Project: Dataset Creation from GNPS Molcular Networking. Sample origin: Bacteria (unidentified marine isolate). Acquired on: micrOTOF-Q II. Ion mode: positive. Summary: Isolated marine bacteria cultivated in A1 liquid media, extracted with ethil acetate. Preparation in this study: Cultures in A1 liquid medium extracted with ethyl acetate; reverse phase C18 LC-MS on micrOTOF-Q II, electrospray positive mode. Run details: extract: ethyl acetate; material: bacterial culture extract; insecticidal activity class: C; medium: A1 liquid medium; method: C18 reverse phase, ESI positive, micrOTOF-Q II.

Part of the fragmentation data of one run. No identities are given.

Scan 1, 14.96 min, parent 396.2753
{"peak_list": [[98.0920,280],[99.0967,30],[133.1075,22],[378.2818,20],[394.3071,999]]}

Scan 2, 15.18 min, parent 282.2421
{"peak_list": [[91.0514,851],[107.0874,557],[109.1012,671],[110.0954,524],[111.0501,835],[115.0520,655],[121.1052,786],[130.0710,704],[137.1036,851],[262.2172,638],[263.1536,704],[264.1008,671],[265.0942,753],[280.2140,999]]}

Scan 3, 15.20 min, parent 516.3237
{"peak_list": [[131.0756,12],[286.1521,10],[393.2955,10],[394.3077,43],[428.2760,14],[429.2648,9],[452.3210,13],[480.3487,29],[481.3501,11],[488.2882,113],[489.2969,35],[490.2944,38],[514.2688,15],[516.3241,999]]}

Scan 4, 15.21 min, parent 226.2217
{"peak_list": [[91.0469,109],[95.0803,98],[103.0713,75],[105.0675,375],[108.0424,180],[110.0641,999],[111.0573,100],[113.0400,171],[116.0559,91],[122.0015,75],[123.0685,89],[124.0731,91],[133.1323,80],[193.8418,84]]}

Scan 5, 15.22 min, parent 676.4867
{"peak_list": [[304.2358,94],[315.2457,74],[404.2468,79],[407.2789,104],[465.3379,83],[504.3110,75],[597.4172,92],[641.4475,599],[642.4493,373],[643.4539,89],[659.4479,161],[660.4194,108],[674.3358,94],[676.4796,999]]}

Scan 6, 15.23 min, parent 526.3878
{"peak_list": [[98.0931,90],[129.0859,18],[284.1020,19],[299.1711,19],[302.1348,20],[305.1309,21],[338.1527,17],[339.2876,52],[398.3373,102],[399.3325,30],[429.2625,24],[523.3613,29],[524.2596,32],[526.3867,999]]}

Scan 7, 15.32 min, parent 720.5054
{"peak_list": [[109.0574,187],[288.2873,230],[297.1440,177],[371.2572,212],[396.2748,182],[398.3322,162],[399.3297,187],[400.2578,162],[408.2614,217],[410.2281,182],[622.3330,185],[685.4809,555],[702.4030,190],[720.5102,999]]}

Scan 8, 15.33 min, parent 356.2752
{"peak_list": [[95.0823,310],[105.0682,474],[109.1000,195],[114.9812,199],[167.0665,183],[264.1043,338],[265.2220,999],[272.1487,239],[294.1431,203],[304.2609,414],[338.2595,338],[339.2915,263],[340.2494,724],[354.1308,314]]}

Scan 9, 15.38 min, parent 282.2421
{"peak_list": [[94.0604,386],[95.0790,999],[98.0739,405],[103.0460,405],[111.0599,547],[116.0577,358],[121.1119,377],[140.0466,716],[180.0733,452],[252.0801,537],[252.1861,368],[264.2383,377],[265.1002,565],[280.1007,358]]}

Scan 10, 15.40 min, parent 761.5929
{"peak_list": [[309.2458,111],[326.1471,80],[327.2658,999],[328.2769,192],[329.2691,81],[345.2794,671],[346.2799,249],[363.2891,228],[379.2645,76],[380.2510,73],[384.1812,65],[743.5748,125],[744.5943,92],[761.5940,276]]}

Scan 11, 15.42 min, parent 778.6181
{"peak_list": [[309.2557,117],[327.2668,999],[328.2721,111],[345.2733,307],[346.2870,98],[363.2899,68],[374.2677,65],[398.3281,533],[399.2030,98],[399.3400,212],[744.5872,72],[761.5837,482],[762.5945,373],[763.5893,118]]}

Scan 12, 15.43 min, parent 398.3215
{"peak_list": [[98.0938,152],[105.0706,45],[107.0872,28],[133.1008,46],[283.2499,37],[309.2604,82],[310.2617,39],[327.2674,999],[328.2664,242],[345.2790,408],[346.2799,102],[353.2068,28],[381.3095,44],[396.2751,120]]}

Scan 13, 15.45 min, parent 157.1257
{"peak_list": [[98.0899,431],[102.0454,255],[103.0440,548],[113.8815,108],[119.0421,157],[130.0638,999]]}

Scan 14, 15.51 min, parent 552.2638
{"peak_list": [[122.0656,264],[123.0779,269],[259.1153,615],[277.1294,394],[308.1620,288],[345.1491,999],[346.1566,437],[348.0840,293],[363.1542,749],[380.1327,269],[431.1790,557],[449.2029,817],[549.2960,274],[550.3366,509]]}

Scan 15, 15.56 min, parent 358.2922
{"peak_list": [[95.0825,307],[105.0642,164],[130.0828,160],[279.2286,317],[280.2654,133],[281.2602,182],[322.2681,999],[323.2805,489],[328.1713,313],[340.1185,615],[340.2639,184],[341.2691,285],[342.2342,152],[356.2041,172]]}

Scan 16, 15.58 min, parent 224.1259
{"peak_list": [[91.0496,149],[93.0648,222],[105.0637,298],[115.0518,999],[116.0414,289],[117.0664,200],[122.0769,149],[123.0755,134],[127.0531,143],[128.0525,128],[130.0857,128],[141.0523,416],[155.0742,276],[182.0806,128]]}

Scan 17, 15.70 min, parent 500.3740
{"peak_list": [[117.0873,999],[119.0479,182],[270.0435,207],[309.1696,187],[310.1160,173],[322.1150,171],[325.1244,169],[334.1877,162],[349.2311,203],[380.3329,155],[464.2828,148],[480.3112,196],[483.3539,693],[498.2808,290]]}

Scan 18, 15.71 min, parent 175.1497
{"peak_list": [[54.9482,252],[91.0549,999],[98.0015,604],[104.0594,571],[113.0406,417],[115.0600,439],[119.0853,362],[144.9513,110]]}

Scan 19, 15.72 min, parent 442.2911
{"peak_list": [[120.0795,999],[122.1007,369],[125.0690,577],[274.0794,362],[275.1237,429],[287.1403,436],[297.1318,375],[314.1201,375],[341.1346,369],[380.2800,416],[407.2574,436],[425.1868,422],[427.3083,389],[440.2798,449]]}

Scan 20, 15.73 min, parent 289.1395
{"peak_list": [[97.0573,172],[103.0606,134],[106.0880,181],[109.0979,188],[121.0798,120],[135.0500,120],[147.1072,129],[164.9885,125],[233.1240,136],[269.1663,148],[270.2676,188],[271.1252,686],[272.1164,120],[289.1383,999]]}

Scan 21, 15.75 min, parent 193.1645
{"peak_list": [[91.0500,345],[92.0537,64],[100.0747,80],[105.0691,20],[119.0474,999],[120.0523,107]]}

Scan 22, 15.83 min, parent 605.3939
{"peak_list": [[106.0876,93],[133.0826,55],[146.0253,57],[288.2895,999],[289.2891,232],[309.1922,59],[394.3052,255],[395.3145,136],[396.3189,77],[397.3270,59],[412.3035,52],[587.3723,70],[589.3686,57],[605.3947,991]]}

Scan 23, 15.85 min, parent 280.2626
{"peak_list": [[92.0564,240],[95.0805,479],[101.0676,205],[102.0870,219],[107.0873,233],[109.0966,164],[123.0361,349],[133.0459,397],[238.2425,260],[265.0972,999],[265.1900,595],[266.0856,240],[267.9998,185],[278.2190,500]]}

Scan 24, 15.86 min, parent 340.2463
{"peak_list": [[91.0531,271],[95.0797,517],[109.0714,192],[118.0923,181],[132.0984,204],[151.0962,185],[262.2460,234],[263.2426,294],[277.2356,264],[300.1188,204],[304.2628,275],[324.1413,452],[338.1190,328],[338.2585,999]]}

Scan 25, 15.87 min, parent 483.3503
{"peak_list": [[278.1901,544],[307.0677,487],[314.2691,415],[349.1351,527],[352.2060,575],[367.1826,999],[368.2001,519],[370.2357,424],[380.3357,487],[397.1179,544],[447.3011,487],[451.1933,439],[464.2755,544],[481.2551,607]]}

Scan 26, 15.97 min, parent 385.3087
{"peak_list": [[96.0827,222],[105.0701,288],[106.0731,274],[109.0979,274],[275.1930,269],[313.1574,261],[323.2692,453],[348.2927,299],[352.2844,579],[366.2915,252],[367.2870,338],[368.2524,310],[369.2744,316],[385.3140,999]]}

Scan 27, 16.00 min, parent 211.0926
{"peak_list": [[113.0448,26],[114.0383,29],[115.0529,999],[116.0546,185],[117.0533,22],[139.0557,40],[140.0477,162],[141.0538,47],[142.0624,27],[167.0598,25],[168.0658,44],[169.0771,64],[211.0898,37]]}

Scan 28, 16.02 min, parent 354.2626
{"peak_list": [[93.0666,700],[105.0660,999],[107.0783,657],[112.0345,615],[261.2254,436],[266.1509,504],[269.1883,427],[273.1747,470],[279.2345,974],[280.2285,453],[307.0835,581],[318.2533,794],[338.2460,427],[352.1832,453]]}

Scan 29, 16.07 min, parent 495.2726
{"peak_list": [[123.0432,193],[136.0697,155],[140.0649,126],[282.1382,394],[314.1961,514],[315.2029,155],[394.2930,999],[395.3100,167],[407.2934,124],[412.2987,162],[449.2568,185],[476.1895,161],[480.2574,123],[493.2763,185]]}

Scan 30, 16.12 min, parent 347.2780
{"peak_list": [[91.0499,561],[108.0617,327],[109.0758,280],[118.0675,304],[119.0838,479],[130.0631,514],[136.0812,280],[267.1757,304],[293.2036,584],[294.1132,520],[311.1839,286],[330.1587,286],[331.1205,315],[345.1866,999]]}

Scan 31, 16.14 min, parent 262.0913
{"peak_list": [[91.0500,65],[99.0206,385],[101.0137,25],[105.0693,91],[106.0892,54],[109.1019,60],[112.0076,24],[113.0285,129],[117.0709,29],[119.0861,40],[126.0355,999],[127.0473,113],[147.1152,27],[262.0901,744]]}

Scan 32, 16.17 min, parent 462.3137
{"peak_list": [[105.0716,119],[112.0842,129],[294.1653,299],[312.1808,452],[339.2615,148],[379.2507,259],[397.2700,842],[425.2653,236],[426.2676,211],[428.3096,703],[429.3213,192],[443.2689,999],[444.2859,329],[445.3080,120]]}

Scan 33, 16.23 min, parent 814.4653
{"peak_list": [[96.0425,40],[129.0597,38],[270.1770,59],[288.2878,117],[289.2899,93],[354.2053,134],[370.1858,281],[371.1859,75],[396.9933,39],[483.2706,999],[484.2711,763],[485.2657,98],[486.2451,41],[545.2666,43]]}

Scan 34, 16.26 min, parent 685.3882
{"peak_list": [[102.0821,22],[106.0801,27],[109.1018,22],[276.0985,21],[288.2879,595],[289.2866,111],[353.2397,51],[354.1873,999],[355.1952,211],[356.1894,24],[654.2692,24]]}

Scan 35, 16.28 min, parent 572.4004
{"peak_list": [[283.1659,310],[288.2871,999],[289.2874,323],[316.0792,144],[323.2017,252],[341.2195,312],[345.2068,147],[364.1550,149],[427.2492,215],[483.3168,179],[501.2956,204],[546.2587,160],[570.3521,147],[572.4003,310]]}

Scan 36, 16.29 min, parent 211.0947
{"peak_list": [[113.0382,47],[115.0545,999],[116.0540,183],[139.0525,104],[140.0489,552],[141.0541,149],[142.0629,98],[166.0602,50],[167.0619,116],[168.0684,167],[169.0764,353],[170.0781,48],[193.0790,100],[211.0929,259]]}

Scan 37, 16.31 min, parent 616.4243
{"peak_list": [[130.0532,65],[288.2891,999],[289.2918,301],[327.1965,120],[354.1914,88],[356.2674,69],[374.1858,69],[380.3249,80],[525.6582,64],[598.3619,74],[600.4085,104],[614.2350,87],[614.3763,64],[616.4214,409]]}

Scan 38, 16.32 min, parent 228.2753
{"peak_list": [[96.0494,52],[98.0064,57],[99.0246,156],[109.0714,75],[115.0521,999],[116.0548,48],[126.0359,242],[130.1175,49],[140.0495,206],[141.0554,105],[142.1036,52],[168.0634,82],[169.0870,69],[193.0730,89]]}

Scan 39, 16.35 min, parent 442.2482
{"peak_list": [[95.0830,10],[105.0689,19],[117.0918,11],[118.0561,10],[133.1022,10],[154.0367,14],[270.1354,10],[280.1426,19],[281.1459,18],[309.1372,12],[375.2481,13],[399.1494,11],[440.3200,13],[442.2496,999]]}

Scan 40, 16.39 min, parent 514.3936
{"peak_list": [[133.0859,48],[283.1665,60],[285.2509,109],[327.2000,250],[328.2008,49],[340.2864,97],[391.3000,72],[435.3301,62],[464.2856,295],[479.3585,999],[480.3603,202],[481.3394,53],[497.3578,101],[512.2952,50]]}

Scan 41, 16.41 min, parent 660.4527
{"peak_list": [[99.0785,999],[101.0559,576],[133.0843,597],[157.1198,804],[254.0246,576],[286.2670,565],[332.1843,891],[335.0658,630],[340.0979,934],[371.2231,663],[399.1949,619],[429.2659,749],[527.3256,793],[566.1661,608]]}

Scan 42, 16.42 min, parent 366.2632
{"peak_list": [[105.0615,454],[107.0591,429],[147.0799,446],[275.1932,644],[294.1511,454],[306.1526,553],[307.1215,562],[323.0933,545],[323.1643,520],[347.2108,851],[348.1585,495],[350.2169,999],[364.1562,570],[364.2660,743]]}

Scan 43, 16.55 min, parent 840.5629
{"peak_list": [[324.1544,30],[355.2607,113],[373.2601,68],[407.1814,32],[421.2823,31],[431.2742,712],[432.2829,999],[433.2764,520],[434.2549,68],[449.2798,35],[531.3474,31],[565.8076,30],[809.3679,36],[840.5671,115]]}

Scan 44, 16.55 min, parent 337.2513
{"peak_list": [[98.0558,294],[101.0543,999],[105.0785,289],[119.0813,268],[265.1382,221],[277.1841,421],[291.1346,284],[292.2320,210],[318.2083,652],[319.0388,284],[319.2324,589],[320.2314,294],[335.1469,263],[335.3327,195]]}

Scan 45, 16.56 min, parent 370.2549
{"peak_list": [[91.0495,21],[105.0666,80],[107.0865,44],[117.0668,20],[119.0847,47],[273.1862,22],[295.2236,22],[319.2358,28],[335.2354,26],[337.2587,47],[353.2466,73],[355.2615,999]]}

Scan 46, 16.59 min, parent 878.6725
{"peak_list": [[355.2591,383],[356.2636,441],[363.3009,375],[364.3049,446],[381.3152,687],[382.3173,775],[399.3239,428],[400.3228,435],[417.3296,472],[418.3404,312],[470.3820,730],[471.3864,677],[862.6434,737],[863.6476,999]]}

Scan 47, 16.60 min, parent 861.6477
{"peak_list": [[109.0977,220],[271.2029,177],[363.3029,366],[364.3114,520],[373.2733,186],[381.3173,621],[382.3180,999],[383.3213,291],[399.3239,693],[400.3282,679],[401.3326,176],[417.3307,482],[418.3422,619],[419.3387,227]]}

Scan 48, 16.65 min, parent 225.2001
{"peak_list": [[95.0797,99],[100.0429,85],[100.1074,999],[103.0491,144],[105.0611,116],[107.9089,23],[111.0535,71],[116.0452,141],[121.0717,138],[128.0424,248],[143.1075,200],[149.1311,59],[209.2260,90]]}

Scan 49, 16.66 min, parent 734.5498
{"peak_list": [[255.2121,77],[273.2162,81],[326.2673,163],[327.2720,53],[355.2624,863],[356.2635,228],[373.2718,390],[374.2849,91],[391.2807,60],[426.3203,999],[427.3234,279],[699.5013,82],[717.5292,259],[718.5306,173]]}

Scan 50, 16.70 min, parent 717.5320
{"peak_list": [[255.2100,212],[256.2118,105],[273.2150,212],[309.2062,112],[319.2391,108],[355.2619,999],[356.2706,429],[373.2722,902],[374.2795,236],[391.2723,101],[392.2591,103],[408.2733,119],[426.3227,128],[717.5397,354]]}

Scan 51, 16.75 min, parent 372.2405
{"peak_list": [[105.0644,22],[109.1023,16],[119.0799,25],[269.1372,19],[328.1829,27],[329.1958,26],[340.1819,47],[341.1831,32],[354.2632,16],[355.2622,451],[356.2140,613],[357.2135,200],[358.2201,21],[372.2433,999]]}

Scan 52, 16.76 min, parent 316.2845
{"peak_list": [[91.0486,361],[95.0822,195],[105.0628,355],[108.0377,160],[278.2935,149],[279.2601,200],[279.9804,186],[280.2659,624],[281.2645,295],[296.2650,157],[296.3308,154],[298.2764,999],[314.0573,154],[314.2454,469]]}

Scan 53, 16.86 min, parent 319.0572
{"peak_list": [[93.0355,133],[105.0275,142],[113.0587,95],[123.0784,303],[124.0588,101],[144.0408,99],[249.0560,101],[261.1469,140],[266.2494,97],[286.2054,86],[304.0236,90],[312.1895,97],[317.1261,101],[319.0591,999]]}

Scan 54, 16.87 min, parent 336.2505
{"peak_list": [[96.0359,30],[99.0836,25],[103.0510,189],[104.0459,22],[107.0791,62],[123.0434,23],[148.1031,26],[272.0990,24],[290.1262,32],[291.1785,25],[292.1931,26],[318.2028,23],[320.2565,24],[336.2481,999]]}

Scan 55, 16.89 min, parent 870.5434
{"peak_list": [[120.0780,281],[270.1802,323],[284.1742,242],[295.0960,238],[299.2133,336],[346.2263,215],[353.2373,225],[355.2319,212],[384.2671,304],[422.2901,278],[424.2799,297],[450.3124,999],[471.2594,264],[854.5204,346]]}

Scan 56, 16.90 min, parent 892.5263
{"peak_list": [[117.0637,738],[273.2553,692],[315.8098,707],[373.1667,676],[392.2280,999],[404.1330,860],[445.2418,753],[446.1664,999],[467.2691,753],[491.3364,753],[494.2977,983],[527.3216,860],[585.9183,922],[599.2864,845]]}

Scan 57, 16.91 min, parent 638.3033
{"peak_list": [[259.1127,160],[272.2638,217],[277.1251,160],[345.1520,999],[346.1701,225],[350.1791,154],[353.2307,225],[363.1655,372],[431.1934,741],[432.1919,417],[449.1926,512],[450.1846,215],[535.2346,478],[536.2472,159]]}

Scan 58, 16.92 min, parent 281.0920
{"peak_list": [[91.0462,96],[96.0745,80],[97.0594,50],[105.0675,51],[136.0936,58],[140.0437,308],[162.0891,57],[167.0593,216],[186.0789,55],[249.0674,355],[250.0834,81],[279.0860,97],[279.1873,130],[281.0911,999]]}

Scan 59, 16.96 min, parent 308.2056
{"peak_list": [[97.1028,65],[107.0686,73],[110.0957,71],[114.0335,68],[119.0858,68],[120.0834,67],[123.1024,65],[132.0874,67],[143.0700,73],[263.1370,67],[272.1685,77],[273.1602,79],[293.0849,262],[308.2082,999]]}

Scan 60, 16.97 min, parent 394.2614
{"peak_list": [[98.0920,54],[105.0717,64],[109.0976,47],[117.0664,45],[311.2100,47],[319.2169,126],[325.2472,46],[361.2835,49],[376.2510,163],[376.9022,42],[377.2483,116],[378.3163,70],[392.2433,469],[394.2629,999]]}

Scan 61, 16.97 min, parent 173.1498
{"peak_list": [[111.9728,60],[113.0422,460],[116.1132,999]]}

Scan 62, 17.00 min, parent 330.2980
{"peak_list": [[95.0818,115],[107.0815,38],[252.2626,38],[270.2819,154],[271.2840,42],[272.2641,26],[277.2033,30],[294.2755,868],[295.2784,289],[311.0841,99],[312.2811,59],[313.1048,40],[328.3719,51],[330.2996,999]]}

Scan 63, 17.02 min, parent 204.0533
{"peak_list": [[92.0436,101],[93.0547,26],[105.0625,60],[110.9907,69],[120.0427,999],[121.0468,107]]}

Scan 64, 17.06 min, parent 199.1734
{"peak_list": [[91.0518,342],[93.0624,906],[95.0870,426],[97.0938,444],[99.0109,370],[103.0676,453],[104.0475,139],[106.0690,481],[107.0724,453],[109.0623,398],[116.0623,453],[121.0999,999],[123.1138,416],[125.0022,333]]}

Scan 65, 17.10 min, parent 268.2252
{"peak_list": [[91.0642,140],[93.0672,151],[96.0791,669],[97.0627,999],[98.0629,215],[99.0645,138],[107.0838,135],[109.0842,545],[110.1025,135],[117.0662,135],[131.0846,135],[133.0943,135],[144.0751,140],[266.0745,160]]}

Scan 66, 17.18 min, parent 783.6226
{"peak_list": [[331.1670,570],[339.2678,409],[352.2767,704],[356.2864,999],[374.2911,463],[378.2371,784],[381.3213,409],[392.2486,456],[394.2663,570],[455.2202,610],[470.3542,389],[483.3155,550],[484.2753,469],[783.6281,945]]}

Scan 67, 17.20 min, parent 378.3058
{"peak_list": [[93.0620,9],[98.0932,112],[100.1187,6],[107.0807,16],[109.0831,6],[121.0929,6],[131.0748,6],[277.0982,11],[279.1592,34],[280.1573,15],[313.1487,7],[362.1810,8],[376.2951,26],[378.3111,999]]}

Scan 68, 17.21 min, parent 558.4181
{"peak_list": [[106.0770,140],[117.0878,191],[309.2285,243],[316.1857,140],[345.1634,158],[349.2585,202],[424.3210,186],[425.2792,150],[475.3192,220],[518.2803,153],[538.2131,184],[541.3928,999],[543.4016,414],[556.3484,318]]}

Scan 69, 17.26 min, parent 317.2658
{"peak_list": [[102.0438,275],[103.0514,657],[105.0689,597],[106.0954,268],[132.0549,262],[135.1148,295],[139.1193,288],[149.0424,288],[257.0150,295],[257.1570,282],[266.2106,268],[273.1323,355],[280.2569,999],[284.1064,315]]}

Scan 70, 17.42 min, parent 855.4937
{"peak_list": [[326.1571,409],[327.1594,106],[328.1647,61],[357.2790,59],[408.2719,383],[409.1755,72],[409.2633,99],[410.2377,81],[414.3179,58],[432.3099,60],[439.2423,999],[440.2436,838],[441.2396,274],[451.3090,64]]}

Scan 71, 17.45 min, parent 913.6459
{"peak_list": [[321.2657,71],[339.2672,243],[414.2971,999],[415.2989,243],[416.2971,81],[432.3019,134],[446.3238,82],[450.3177,900],[451.3221,220],[452.3274,110],[464.3408,72],[467.3268,99],[899.6426,400],[900.6468,153]]}

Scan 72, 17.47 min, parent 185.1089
{"peak_list": [[102.0370,407],[103.0477,703],[106.0386,118],[107.0853,370],[114.9632,81],[115.0526,999],[116.8369,52],[116.9735,252],[117.0682,762],[123.1416,326],[128.0435,200]]}

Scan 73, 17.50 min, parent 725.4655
{"peak_list": [[346.2342,38],[364.2405,19],[368.2150,32],[379.2356,22],[382.2878,31],[383.2873,20],[396.3253,401],[397.3251,149],[398.3288,18],[423.2482,20],[423.3391,23],[424.3301,33],[472.3001,25],[725.4635,999]]}

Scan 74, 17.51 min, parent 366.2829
{"peak_list": [[94.0302,283],[99.0745,381],[105.0640,280],[114.1229,537],[115.0896,322],[117.0906,286],[157.1208,247],[268.1363,742],[273.1882,234],[275.1973,381],[279.1647,615],[349.2589,999],[350.2353,433],[366.2792,465]]}

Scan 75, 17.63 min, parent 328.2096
{"peak_list": [[95.0925,250],[105.0674,466],[109.0617,283],[123.0928,250],[143.0963,244],[268.2596,677],[270.2791,339],[277.2082,494],[281.1486,616],[293.2115,505],[294.2723,244],[308.2378,316],[326.2009,266],[326.3456,999]]}

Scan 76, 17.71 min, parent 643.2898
{"peak_list": [[107.0852,31],[110.0649,31],[296.1242,37],[297.1254,33],[302.1746,71],[314.1262,869],[315.1274,185],[342.1228,999],[343.1294,290],[344.1240,48],[414.3089,40],[455.1745,34],[641.3917,32],[643.2858,177]]}

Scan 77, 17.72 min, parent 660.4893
{"peak_list": [[270.0316,106],[272.3006,325],[273.2953,141],[299.2536,129],[316.1199,108],[356.2984,88],[459.2571,110],[625.4537,734],[626.4517,444],[627.4258,110],[643.4738,227],[644.4817,105],[658.3123,90],[660.4809,999]]}

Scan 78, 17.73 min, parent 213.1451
{"peak_list": [[91.0500,128],[94.0602,129],[95.0585,89],[96.0660,135],[97.0956,55],[106.0660,50],[107.0610,244],[115.0518,442],[116.0590,96],[121.0740,999],[122.0854,874],[123.0871,124],[133.0828,47],[140.0504,50]]}

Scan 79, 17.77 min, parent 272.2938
{"peak_list": [[95.0807,168],[97.0565,127],[99.0671,136],[101.0576,177],[108.0834,148],[109.0621,92],[111.0790,89],[119.0745,94],[121.1053,85],[147.0785,87],[157.0334,96],[255.2159,87],[270.0296,92],[272.2930,999]]}

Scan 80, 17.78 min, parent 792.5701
{"peak_list": [[316.2991,166],[346.2447,671],[362.2556,317],[364.2737,179],[365.1771,209],[366.2839,399],[403.2518,177],[404.2341,319],[413.3032,738],[414.2999,475],[431.2815,356],[453.3010,664],[758.5020,203],[792.5647,999]]}

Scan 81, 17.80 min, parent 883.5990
{"peak_list": [[301.0982,26],[302.2374,28],[335.2046,40],[354.1868,116],[355.1917,94],[438.1850,29],[453.2918,886],[454.2944,999],[455.2931,383],[456.2993,55],[457.2597,80],[460.2076,26],[497.2980,36],[542.1688,34]]}

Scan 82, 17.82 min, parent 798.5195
{"peak_list": [[268.1450,40],[335.2200,44],[353.2333,42],[354.1927,156],[355.1953,159],[361.1586,37],[368.2131,999],[369.2191,370],[370.2079,52],[371.1559,61],[432.2881,37],[453.2703,821],[454.2723,429],[455.2870,76]]}

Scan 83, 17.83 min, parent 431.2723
{"peak_list": [[105.0744,359],[119.0811,272],[130.0643,155],[274.1119,169],[311.1826,348],[314.1906,999],[339.2614,289],[354.2380,210],[375.2128,187],[385.2688,806],[386.2799,237],[413.3085,654],[414.2984,330],[415.3011,473]]}

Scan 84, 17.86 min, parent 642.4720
{"peak_list": [[98.0901,25],[252.1019,21],[272.2920,22],[302.1797,24],[314.1375,46],[328.2145,26],[342.1118,38],[372.1099,24],[380.2014,20],[396.2754,21],[432.3131,21],[487.2964,26],[640.3897,24],[642.4694,999]]}

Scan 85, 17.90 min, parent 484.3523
{"peak_list": [[105.0715,44],[107.0787,38],[109.0978,43],[113.0956,50],[313.2710,37],[367.2912,81],[413.3042,999],[414.3053,294],[415.3058,45],[430.2978,55],[431.3132,617],[432.3207,126],[433.3312,38],[449.3510,37]]}

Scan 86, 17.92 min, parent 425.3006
{"peak_list": [[104.0477,201],[117.0661,214],[129.0563,160],[131.0949,189],[283.0755,192],[290.2508,663],[291.2437,726],[304.2670,182],[306.2537,170],[318.2410,999],[355.3380,182],[373.2662,210],[384.1638,170],[423.2783,267]]}

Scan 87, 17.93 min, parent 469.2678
{"peak_list": [[91.0528,132],[130.0594,128],[259.1708,107],[302.1378,148],[302.9381,105],[404.2395,144],[408.2376,142],[410.3068,148],[411.3147,109],[423.2225,107],[424.3741,113],[467.2293,354],[467.3930,119],[469.2657,999]]}

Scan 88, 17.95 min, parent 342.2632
{"peak_list": [[95.0754,999],[105.0442,395],[110.0545,445],[119.0791,325],[130.0542,318],[275.1959,318],[276.1850,516],[278.2375,305],[304.2655,337],[307.2975,395],[308.3011,903],[328.0332,414],[340.1594,509],[340.3465,458]]}

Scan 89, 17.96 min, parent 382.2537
{"peak_list": [[105.0297,62],[124.0795,52],[261.1643,77],[262.1902,39],[279.1231,49],[304.1514,104],[307.1837,40],[332.2159,61],[338.2849,47],[339.1445,60],[363.3099,47],[364.2136,49],[380.2769,100],[382.2551,999]]}

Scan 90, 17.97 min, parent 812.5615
{"peak_list": [[316.1771,64],[360.2629,61],[381.2402,121],[382.2533,999],[383.2585,584],[384.2232,91],[385.2019,65],[428.2726,55],[453.2948,320],[454.3002,232],[469.2510,53],[483.3635,54],[516.2054,53],[620.2960,64]]}

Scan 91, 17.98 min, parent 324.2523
{"peak_list": [[95.0764,215],[98.0543,215],[105.0710,366],[117.0641,127],[125.1036,232],[126.0984,137],[132.0863,147],[149.0707,170],[254.1578,140],[266.0985,131],[267.0811,140],[280.2467,183],[308.2946,999],[322.2325,157]]}
